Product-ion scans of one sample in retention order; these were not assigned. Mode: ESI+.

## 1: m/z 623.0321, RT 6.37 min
  331.9433 = 126
  393.9632 = 227
  413.9706 = 156
  415.9656 = 157
  455.9827 = 196
  475.9888 = 250
  477.9846 = 396
  540.0042 = 999
  558.0147 = 344
  623.0320 = 900

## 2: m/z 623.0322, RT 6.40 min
  331.9433 = 114
  393.9639 = 231
  413.9696 = 168
  415.9663 = 139
  455.9825 = 209
  475.9901 = 196
  477.9854 = 379
  540.0035 = 999
  558.0146 = 293
  623.0317 = 902

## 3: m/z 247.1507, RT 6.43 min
  70.0309 = 33
  83.0260 = 37
  98.0315 = 32
  107.0311 = 87
  120.0536 = 103
  124.0594 = 999
  125.0640 = 71
  148.0632 = 231
  154.0479 = 80
  165.0900 = 137

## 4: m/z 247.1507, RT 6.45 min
  98.0295 = 92
  107.0318 = 57
  120.0537 = 110
  124.0593 = 999
  125.0629 = 56
  148.0620 = 326
  153.0480 = 35
  154.0478 = 62
  165.0899 = 73

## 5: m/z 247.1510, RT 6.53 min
  83.0268 = 52
  98.0311 = 68
  103.0241 = 51
  107.0308 = 164
  120.0526 = 134
  124.0599 = 999
  148.0617 = 295
  165.0905 = 125
  189.0905 = 43

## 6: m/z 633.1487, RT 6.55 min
  184.8654 = 46
  226.9336 = 30
  299.0455 = 35
  357.0614 = 82
  379.1488 = 32
  631.3901 = 49
  631.4479 = 30
  631.4919 = 53
  633.1498 = 999

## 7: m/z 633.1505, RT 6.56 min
  237.0933 = 23
  281.0349 = 16
  285.9957 = 21
  299.0492 = 18
  355.0595 = 26
  357.0587 = 36
  360.0239 = 21
  631.4243 = 22
  633.1512 = 999

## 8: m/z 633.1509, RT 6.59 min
  184.8687 = 26
  224.0474 = 22
  283.0351 = 30
  329.2365 = 30
  355.0714 = 28
  357.0624 = 40
  631.3333 = 33
  631.4328 = 27
  631.4974 = 47
  633.1490 = 999

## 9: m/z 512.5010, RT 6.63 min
  88.0440 = 77
  102.0612 = 67
  197.0605 = 64
  209.0594 = 84
  256.2486 = 999
  257.2534 = 180
  274.2627 = 178
  283.2496 = 853
  284.2561 = 243
  512.5002 = 567

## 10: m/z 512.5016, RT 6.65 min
  153.0271 = 60
  195.0780 = 65
  228.2141 = 97
  256.2482 = 999
  257.2538 = 220
  274.2574 = 57
  283.2495 = 786
  284.2509 = 75
  311.2803 = 84
  512.4972 = 451

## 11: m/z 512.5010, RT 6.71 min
  184.8676 = 78
  256.2483 = 801
  257.2513 = 223
  274.2610 = 91
  283.2498 = 999
  284.2546 = 226
  311.2817 = 71
  510.3375 = 72
  510.8422 = 83
  512.5002 = 632

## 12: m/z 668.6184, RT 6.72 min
  184.8679 = 28
  279.1070 = 25
  283.2494 = 977
  284.2533 = 233
  311.2832 = 999
  312.2862 = 204
  313.2948 = 30
  665.4352 = 29
  665.4803 = 25
  668.6164 = 213

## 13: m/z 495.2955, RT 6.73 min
  123.0141 = 40
  157.0526 = 35
  184.8665 = 103
  267.1070 = 40
  441.2068 = 59
  493.2299 = 52
  493.3036 = 41
  495.2950 = 999

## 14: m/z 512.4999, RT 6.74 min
  123.0146 = 71
  228.2163 = 125
  256.2484 = 999
  257.2508 = 136
  274.2604 = 90
  283.2499 = 623
  284.2560 = 121
  311.2838 = 67
  509.2729 = 57
  512.4974 = 380

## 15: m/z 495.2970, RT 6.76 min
  184.8675 = 36
  193.0619 = 34
  251.0269 = 43
  305.1216 = 35
  357.1353 = 39
  493.2246 = 57
  493.2635 = 50
  495.2946 = 999

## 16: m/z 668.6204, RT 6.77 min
  181.0650 = 28
  283.2485 = 904
  284.2522 = 177
  311.2824 = 999
  312.2868 = 238
  421.1898 = 21
  497.2659 = 27
  668.6218 = 227

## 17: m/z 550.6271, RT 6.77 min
  183.1265 = 51
  184.8671 = 21
  229.1353 = 63
  299.3386 = 24
  311.2842 = 21
  413.2591 = 28
  550.6253 = 999

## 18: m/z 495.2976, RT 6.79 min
  155.0558 = 50
  184.8697 = 47
  237.0921 = 39
  363.1694 = 37
  441.2130 = 50
  493.2739 = 35
  493.3192 = 33
  495.2954 = 999

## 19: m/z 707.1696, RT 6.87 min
  184.8652 = 38
  311.2798 = 48
  551.3260 = 34
  552.3380 = 30
  607.4053 = 36
  608.3903 = 30
  663.4516 = 52
  705.3845 = 48
  705.5084 = 59
  707.1694 = 999

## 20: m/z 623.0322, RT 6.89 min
  331.9438 = 106
  393.9626 = 200
  413.9716 = 150
  415.9658 = 134
  455.9818 = 179
  475.9903 = 212
  477.9842 = 350
  540.0029 = 999
  558.0149 = 326
  623.0322 = 893

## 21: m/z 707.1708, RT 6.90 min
  226.9358 = 12
  355.0626 = 15
  356.0623 = 21
  358.0608 = 12
  551.3299 = 14
  552.3333 = 24
  607.3906 = 19
  705.3889 = 21
  705.5098 = 16
  707.1719 = 999

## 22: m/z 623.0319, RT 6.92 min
  331.9430 = 141
  393.9624 = 224
  413.9698 = 116
  415.9652 = 168
  455.9823 = 184
  475.9886 = 244
  477.9839 = 350
  540.0035 = 999
  558.0146 = 299
  623.0318 = 948

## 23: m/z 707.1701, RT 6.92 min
  351.1833 = 15
  356.0580 = 14
  357.0538 = 38
  495.2580 = 21
  551.3243 = 26
  607.3886 = 22
  663.4500 = 14
  705.3796 = 21
  705.5130 = 24
  707.1698 = 999

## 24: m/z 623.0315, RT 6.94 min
  331.9429 = 132
  393.9622 = 224
  413.9706 = 139
  415.9659 = 128
  455.9819 = 210
  475.9906 = 245
  477.9847 = 388
  540.0038 = 999
  558.0143 = 346
  623.0316 = 811

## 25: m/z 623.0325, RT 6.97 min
  331.9408 = 129
  393.9628 = 205
  413.9701 = 155
  415.9651 = 115
  455.9817 = 208
  475.9886 = 230
  477.9846 = 340
  540.0042 = 999
  558.0149 = 397
  623.0317 = 858

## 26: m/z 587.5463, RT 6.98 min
  132.9632 = 25
  184.8676 = 46
  437.1852 = 36
  519.2578 = 52
  520.2653 = 35
  558.0147 = 42
  585.4417 = 35
  585.4749 = 26
  585.5164 = 24
  587.5452 = 999

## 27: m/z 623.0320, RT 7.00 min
  331.9437 = 111
  393.9643 = 233
  415.9682 = 130
  455.9823 = 196
  475.9901 = 208
  477.9850 = 374
  540.0038 = 999
  541.0044 = 111
  558.0155 = 399
  623.0312 = 900

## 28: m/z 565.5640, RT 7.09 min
  281.2806 = 159
  282.2654 = 953
  283.2683 = 212
  284.2780 = 95
  299.2928 = 103
  300.2977 = 59
  309.3140 = 198
  310.2993 = 999
  311.3023 = 197
  327.3274 = 147

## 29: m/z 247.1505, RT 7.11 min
  70.0301 = 20
  83.0270 = 52
  98.0293 = 25
  107.0314 = 143
  120.0524 = 33
  124.0596 = 999
  125.0626 = 82
  148.0617 = 322
  165.0901 = 70
  189.0915 = 33

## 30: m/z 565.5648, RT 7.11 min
  281.2818 = 145
  282.2658 = 999
  283.2683 = 134
  284.2820 = 89
  299.2944 = 164
  309.3138 = 114
  310.2983 = 850
  311.3044 = 219
  327.3274 = 182
  328.3296 = 71

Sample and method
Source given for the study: Skin microbe isolates
Instrument: impact HD
Preparation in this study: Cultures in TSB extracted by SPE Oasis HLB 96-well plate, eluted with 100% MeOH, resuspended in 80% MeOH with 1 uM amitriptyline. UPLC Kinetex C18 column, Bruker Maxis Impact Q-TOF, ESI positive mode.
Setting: human skin isolate
Material: culture extract of skin isolate
Extract: SPE HLB, 100% MeOH elution
Medium: TSB
Data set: Human Skin Microbiome Isolates
Tags: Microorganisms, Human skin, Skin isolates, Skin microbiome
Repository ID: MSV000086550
